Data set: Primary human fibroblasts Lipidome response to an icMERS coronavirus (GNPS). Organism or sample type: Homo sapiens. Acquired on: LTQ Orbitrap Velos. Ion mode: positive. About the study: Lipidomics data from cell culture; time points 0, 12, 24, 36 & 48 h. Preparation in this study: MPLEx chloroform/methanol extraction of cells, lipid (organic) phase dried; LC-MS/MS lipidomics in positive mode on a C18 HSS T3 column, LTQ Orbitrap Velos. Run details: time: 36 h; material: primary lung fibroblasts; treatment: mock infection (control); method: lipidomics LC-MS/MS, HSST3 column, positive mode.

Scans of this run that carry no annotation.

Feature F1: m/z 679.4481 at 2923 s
262.2848:5 500.5745:8 518.6094:2 552.4214:2 567.4808:4 568.4216:14 608.5101:5 623.5796:19 624.4899:100 625.1649:5

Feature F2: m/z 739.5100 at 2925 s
184.0413:34 185.0721:5 265.3196:5 370.4361:8 375.3630:3 477.4933:3 548.6197:3 556.5900:3 596.6947:3 598.6954:35 603.6447:13 608.8007:16 623.7488:3 641.6367:3 679.5966:36 680.5621:100 681.7347:6 707.6959:4 709.6582:3 721.7435:30 722.7852:5 728.3540:3

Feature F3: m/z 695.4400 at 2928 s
184.0729:39 185.0763:13 186.0772:9 193.1579:11 221.1530:64 227.2000:14 228.2035:15 255.2314:13 256.2348:16 307.1086:7 363.1711:91 419.2337:69 475.2962:17 509.2444:8 527.2542:66 535.2952:16 555.3212:10 583.3171:100 591.3583:23 639.3792:57 647.4208:16 695.4409:15

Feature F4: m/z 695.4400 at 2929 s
363.3199:4 419.2480:12 475.3396:14 565.4041:3 583.4015:13 591.5373:2 621.4735:4 639.4645:100 647.5292:54 661.4952:4 677.5508:6

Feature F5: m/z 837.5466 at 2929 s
133.0875:3 139.9909:3 146.9815:67 184.0730:95 185.0763:12 207.9982:7 227.1998:36 228.2030:16 255.2288:4 257.8628:4 270.0365:3 346.1177:4 366.3692:3 547.4699:30 569.4528:100 598.2446:3 652.5365:11 654.3700:5 654.6137:17 693.4448:72 752.5181:48 778.6004:8

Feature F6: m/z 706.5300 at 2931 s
124.9997:2 184.0730:100 185.0766:26 186.0773:12

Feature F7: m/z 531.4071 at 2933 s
111.0983:5 167.1511:4 185.1754:4 273.1790:40 291.2218:31 345.2548:100 346.1228:2 475.3195:7 512.5250:4 513.5078:61

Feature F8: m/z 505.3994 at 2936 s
221.1972:5 239.2783:6 281.1941:7 283.1516:9 365.4163:6 375.3961:5 403.4870:7 405.4652:5 417.1860:7 429.3890:7 431.4539:11 445.4949:18 447.4952:17 449.3244:13 450.1406:5 459.6594:8 461.4862:6 469.5392:5 477.5358:7 486.6932:8 487.4778:100 497.0881:7

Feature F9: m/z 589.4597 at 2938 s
251.3168:9 265.2902:11 279.3315:4 308.3021:4 309.3209:3 319.2969:7 327.3864:4 339.3913:13 363.3557:5 477.4669:3 501.6951:4 513.6635:6 529.6310:9 531.5005:32 533.4341:15 543.6431:7 545.3140:6 553.6340:11 557.6679:6 570.7553:11 571.6652:100 572.6005:18

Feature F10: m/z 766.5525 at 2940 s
184.0267:95 337.4041:10 341.3589:6 354.2938:11 355.3418:10 372.3644:43 373.4419:39 375.3398:10 403.4463:5 583.5462:15 623.6068:5 625.5825:98 672.7628:6 679.5464:23 690.5974:7 691.7404:5 705.7502:6 706.5475:8 707.5350:100 708.6703:39 748.7103:45 749.6106:81

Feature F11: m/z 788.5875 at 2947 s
184.0356:37 184.9486:2 601.7136:7 602.6395:7 603.6485:100 604.6281:3 605.6320:3 647.1305:3 647.7538:13 690.7007:2 703.6160:13 729.6737:14 730.7302:24 745.5900:4 770.1823:6 770.8704:11 771.8185:8

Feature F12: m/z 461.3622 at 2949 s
83.0789:3 99.1032:21 113.0822:7 141.0999:48 149.0286:6 155.1226:49 287.8116:3 289.1736:100 302.1568:6 303.1970:80 307.2321:32 321.2400:25 443.4953:12

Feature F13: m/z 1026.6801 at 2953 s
92.9752:5 106.8839:6 133.0854:13 140.0530:5 151.1540:5 151.1632:4 199.1705:13 210.2014:6 215.0821:5 227.1999:100 228.2029:29 255.2311:40 256.2353:12 283.2621:18 428.2492:6 540.6741:6 671.6061:8 759.1112:6 770.7747:6 828.7009:7

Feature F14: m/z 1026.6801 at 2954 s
227.1934:17 255.2586:14 322.7060:7 449.6799:7 520.5704:11 521.5795:20 522.6888:13 539.4314:7 599.4656:7 721.7874:10 864.7998:14 876.7664:9 884.7485:8 898.7910:10 903.8342:8 952.8856:7 990.9845:9 991.9531:10 995.0262:10 1008.7988:100 1009.7477:43 1010.6877:7

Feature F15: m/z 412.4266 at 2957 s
282.3444:3 300.3714:12 301.2790:15 338.3982:15 352.4144:4 353.3390:3 354.3254:3 356.4400:3 370.4222:5 376.4371:4 383.4438:9 394.4498:100 395.4087:25

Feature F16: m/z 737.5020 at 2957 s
146.9814:15 184.0729:73 185.0765:11 255.2316:2 514.4946:3 532.5095:4 548.4727:5 554.4895:100 596.4745:3 678.4816:46

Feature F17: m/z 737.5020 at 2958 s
184.1109:6 482.4109:2 551.5822:2 552.6121:21 554.5672:4 596.5510:16 611.4440:2 661.5409:4 677.5912:7 678.5699:100 679.4602:6 719.0674:4 719.6783:6 720.5770:5

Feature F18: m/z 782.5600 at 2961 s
184.0303:100 185.0069:26 185.9894:8 207.9513:2 262.0754:2 304.2364:3 479.4980:2 597.5905:3 599.5699:3 641.6937:18 684.6938:2 695.5563:4 722.4288:2 723.6680:24 764.7128:8

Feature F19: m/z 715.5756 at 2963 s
184.0544:100 531.6301:5 532.5793:3 614.6360:3 655.5420:46 656.5634:32 657.6556:2 669.4945:3 697.7052:19

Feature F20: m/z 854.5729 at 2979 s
184.0133:100 526.3864:3 568.4781:2 599.5813:7 669.6158:3 753.6536:3 767.5532:11 769.6484:2 794.8149:6 795.6019:13 796.8839:4 835.9547:2 836.7585:10 837.7123:11

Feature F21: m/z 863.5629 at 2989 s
287.1306:28 309.3379:13 541.3303:7 547.6239:10 577.6160:45 581.4846:25 603.6116:32 608.6538:7 651.7692:21 677.7020:10 678.7052:100 732.7059:13 775.8365:8 776.6533:13 777.6621:8 778.6792:75 803.5292:22 804.7084:8 805.8000:20 831.7933:60 845.7894:76 846.8696:20

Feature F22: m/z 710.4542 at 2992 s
311.3665:3 569.5296:5 647.5011:100 648.4794:3 652.6738:3 654.5027:2 667.4829:7 691.6084:3 692.6395:7 693.5770:4

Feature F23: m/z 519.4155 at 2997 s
151.1622:3 210.2094:6 281.1258:4 351.3323:2 364.3797:2 379.4416:2 393.2008:3 405.4071:2 407.3252:4 459.4692:6 461.4509:7 462.3888:2 463.3745:15 473.5768:3 477.4153:3 484.5678:3 487.5737:3 489.4366:3 500.5974:4 501.5599:100 502.4392:16 503.3654:3

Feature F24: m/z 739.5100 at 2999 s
95.0853:4 121.1018:2 123.1168:2 132.1383:3 155.0098:5 184.0731:100 185.0769:10 211.0365:3 311.2575:11 312.2617:10 556.4943:2 597.4842:5 598.4897:91 606.3764:5 607.3674:3 608.6698:10 641.4388:18 662.4388:10 663.4431:4 681.4404:3

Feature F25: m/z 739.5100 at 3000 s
184.1050:5 597.6672:7 598.6144:100 599.4037:3 608.8638:3 641.5699:8 679.6268:5 680.6667:19 681.6163:10 720.8424:4 722.3840:82

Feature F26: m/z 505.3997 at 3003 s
153.1122:3 237.1864:3 281.0988:3 282.2715:3 283.0145:2 379.4538:4 411.4193:2 417.3159:4 421.2628:2 428.3463:3 433.4958:4 445.5197:14 446.7122:3 447.5176:9 449.4896:7 459.5245:6 470.3441:3 473.5345:6 474.5566:2 487.5228:100 488.5194:12 497.0925:9

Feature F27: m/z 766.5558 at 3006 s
184.0366:13 354.3930:5 372.3578:17 373.3732:14 375.3107:5 503.5807:3 578.7505:3 579.6370:11 580.5992:6 581.6722:12 624.6511:3 625.6029:80 626.6855:3 647.5862:4 679.5297:100 690.8051:7 706.6514:4 707.6616:7 708.6848:9 720.9657:3 748.7823:20 749.6565:33

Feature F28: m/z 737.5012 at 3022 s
92.9339:2 106.8867:3 184.0729:100 185.0769:13 300.9077:3 327.1754:4 340.3551:4 379.9531:2 400.0609:3 511.1955:2 535.3392:3 552.5145:3 561.6915:3 625.4245:3 631.9385:3 639.4377:27

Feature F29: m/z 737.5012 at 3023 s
184.0838:23 185.0368:6 340.3776:6 509.6991:5 550.6631:9 551.8746:13 552.7147:56 596.7064:18 607.5337:6 611.5165:7 621.4589:6 639.5663:100 649.6383:10 663.5863:8 666.8231:6 677.6948:10 678.6462:18 679.6058:92 709.6598:6 718.7555:16 719.6320:80 720.5807:35

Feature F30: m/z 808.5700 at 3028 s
184.0139:100 185.0194:22 186.0368:9 478.4237:3 496.4167:2 537.4108:11 606.5898:4 621.5295:20 622.5033:2 623.6854:14 648.5251:5 649.5104:23 650.5316:35 666.4991:15 667.6439:2 677.5542:3 678.5568:6 694.6006:4 762.7596:10 790.8121:6

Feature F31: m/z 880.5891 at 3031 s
184.0223:100 575.5096:9 577.6735:7 613.7253:6 614.6849:16 624.7102:8 625.6749:74 626.5784:7 695.2787:10 763.8250:8 768.9120:14 786.8547:9 804.8722:6 820.8281:9 821.7987:10 822.8252:24 831.6852:6 845.8151:8 848.7598:13 861.9360:9 862.8719:34 863.7659:9

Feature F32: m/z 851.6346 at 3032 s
123.1168:15 166.1588:3 202.1070:13 284.1853:18 311.2942:6 324.2168:4 368.3518:100 394.3677:6 402.2119:10 450.4305:3 651.5303:31 733.6080:3 851.6342:31

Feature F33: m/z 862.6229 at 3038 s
520.5940:38 538.5886:12 677.6152:10 682.7327:3 700.6667:4 731.6603:15 830.8092:2 844.7352:100 845.5862:4

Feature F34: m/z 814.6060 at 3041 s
184.0707:6 627.6320:11 628.6418:17 629.6437:100 673.7036:10 716.5659:3 755.6603:7 756.7440:4 796.7743:8

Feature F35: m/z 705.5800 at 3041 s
124.9998:2 184.0732:100 185.0768:26 186.0775:11

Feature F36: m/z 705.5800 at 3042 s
184.0298:100 185.0176:24 186.0550:8 686.6400:9 687.6707:11

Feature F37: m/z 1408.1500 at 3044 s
98.9842:4 124.9998:11 184.0731:100 185.0767:12 186.0775:3

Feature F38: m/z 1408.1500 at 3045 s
685.6763:3 686.6927:3 703.6940:67 704.6853:100 705.6803:43 717.6914:3 718.6943:3 886.7334:37 887.7632:75 888.7628:40

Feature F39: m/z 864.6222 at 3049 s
184.1387:5 297.3644:3 309.2571:4 520.6267:4 521.6731:14 522.7178:20 538.5363:5 540.7592:14 575.7582:3 627.6311:3 678.8103:4 679.7645:51 719.8959:7 733.9430:5 753.8505:3 789.0088:3 803.3329:3 806.8020:17 820.6854:4 832.7117:5 846.7915:100 847.7955:11

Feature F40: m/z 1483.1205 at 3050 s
703.6602:51 717.6987:2 780.6659:84 794.7521:8 963.6946:100 964.4554:4

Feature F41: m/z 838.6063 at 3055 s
95.0856:9 106.8879:6 113.9700:5 122.8644:5 164.8985:6 184.0730:100 185.0759:10 222.1275:5 233.0674:37 268.3265:5 309.2746:10 328.1258:5 341.3029:7 522.0571:6 654.5505:52 668.5607:7 679.6012:5 757.9023:6

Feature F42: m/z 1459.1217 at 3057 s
685.7861:2 703.7032:51 717.7311:3 756.6649:77 770.6962:7 939.7336:100 940.5955:4

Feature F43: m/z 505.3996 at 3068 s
123.1308:2 263.3275:3 266.3306:2 277.3133:3 281.3227:3 283.1784:4 293.3253:3 319.3629:2 361.4369:2 363.4434:3 375.4504:3 379.3281:3 431.7953:2 445.5303:9 447.5041:11 449.3400:9 469.5416:11 475.5673:67 487.5386:100 488.4645:20 497.0085:9

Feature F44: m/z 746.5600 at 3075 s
184.0379:100 185.0049:23 186.0171:7 687.5598:2 728.7250:3

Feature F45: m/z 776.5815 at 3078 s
184.0079:100 504.4236:2 512.4197:2 577.6287:2 591.6188:23 635.5501:11 718.7262:2 733.6056:3 758.7264:6

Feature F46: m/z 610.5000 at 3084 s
295.1900:4 296.1934:3 340.3568:100 341.3601:8 358.3672:7 591.5165:17 592.4904:19 610.5020:47

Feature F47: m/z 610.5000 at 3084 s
281.0800:3 341.4011:5 355.1682:41 358.4441:3 371.1552:3 553.5260:3 554.5213:4 577.2545:3 591.6995:30 592.6650:100 593.6334:4

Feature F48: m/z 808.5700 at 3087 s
184.0822:100 185.0643:27 186.0721:8 227.2403:6 283.3030:10 621.5840:4 650.6656:4

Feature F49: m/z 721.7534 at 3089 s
184.0731:100 185.0768:24 186.0773:17 187.0811:3 385.2732:2 386.2771:3

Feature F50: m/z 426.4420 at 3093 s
354.3730:2 366.3739:5 392.4229:3 396.4197:9 398.4354:2 408.4193:100

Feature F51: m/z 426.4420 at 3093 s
370.3835:5 396.4740:5 398.4814:3 408.4382:100 409.3855:19

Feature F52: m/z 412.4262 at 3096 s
189.1781:3 225.2126:2 270.3237:3 298.3348:3 300.3632:39 301.2630:23 328.3828:3 341.3617:4 351.4212:7 352.4305:8 353.2844:3 357.3484:9 367.3161:3 368.7142:6 370.4136:20 376.3795:5 377.4224:3 382.4575:7 384.4513:26 394.4409:100 395.4838:70 396.2293:3

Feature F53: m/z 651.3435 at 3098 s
277.2690:7 295.2682:67 322.0150:30 340.4039:4 341.3669:4 591.7048:3 593.5609:3 594.4863:5 595.4495:5 632.8129:9 634.2338:100

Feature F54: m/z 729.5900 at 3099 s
184.0329:100 184.7941:4 545.5327:7 546.6368:5 669.5649:64 670.5723:43 671.5389:3 711.7214:19

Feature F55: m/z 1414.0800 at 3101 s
706.6974:77 707.6533:100 708.6302:36 720.6593:10 721.6675:16 722.6607:6 889.7250:4 890.7291:8 891.8188:3 1354.1058:3 1355.2576:4

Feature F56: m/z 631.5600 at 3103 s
163.1654:11 267.3278:15 268.2211:17 289.2767:13 290.2827:16 291.3094:12 328.2948:13 340.4024:12 341.4057:18 342.3515:15 343.3560:12 345.3970:53 346.3216:91 347.3513:52 557.6207:21 571.5334:10 573.6849:14 575.6143:12 595.6914:12 613.0342:12 613.6772:100 614.6870:11

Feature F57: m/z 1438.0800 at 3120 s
706.6078:96 707.6268:5 720.6600:14 730.6797:3 731.8450:6 732.6326:100 733.5906:4 746.6820:15 889.6832:7 915.7970:6 1379.2473:5

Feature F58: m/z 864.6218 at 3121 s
358.4407:3 478.5759:3 522.7266:3 540.6080:62 598.6744:6 609.5886:6 679.6605:43 702.7552:5 723.6903:8 732.6620:18 733.6788:100 734.6176:2 752.7872:3 805.8953:3 806.7968:5 832.6982:4 846.6719:8 847.7531:6

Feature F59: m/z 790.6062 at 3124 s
184.0408:8 603.6831:9 604.6644:12 605.6620:100 606.5111:2 649.6406:71 732.6866:14 772.7671:3

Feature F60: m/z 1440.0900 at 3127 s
706.0120:4 706.7050:70 707.6759:83 708.6611:30 720.7405:11 721.7265:12 722.6934:5 732.7131:78 733.6998:100 734.6909:34 746.6823:10 747.6977:13 748.8182:5 889.8040:3 890.8390:6 915.8239:4 916.7908:8 917.7902:6 1380.2521:6 1381.2279:5
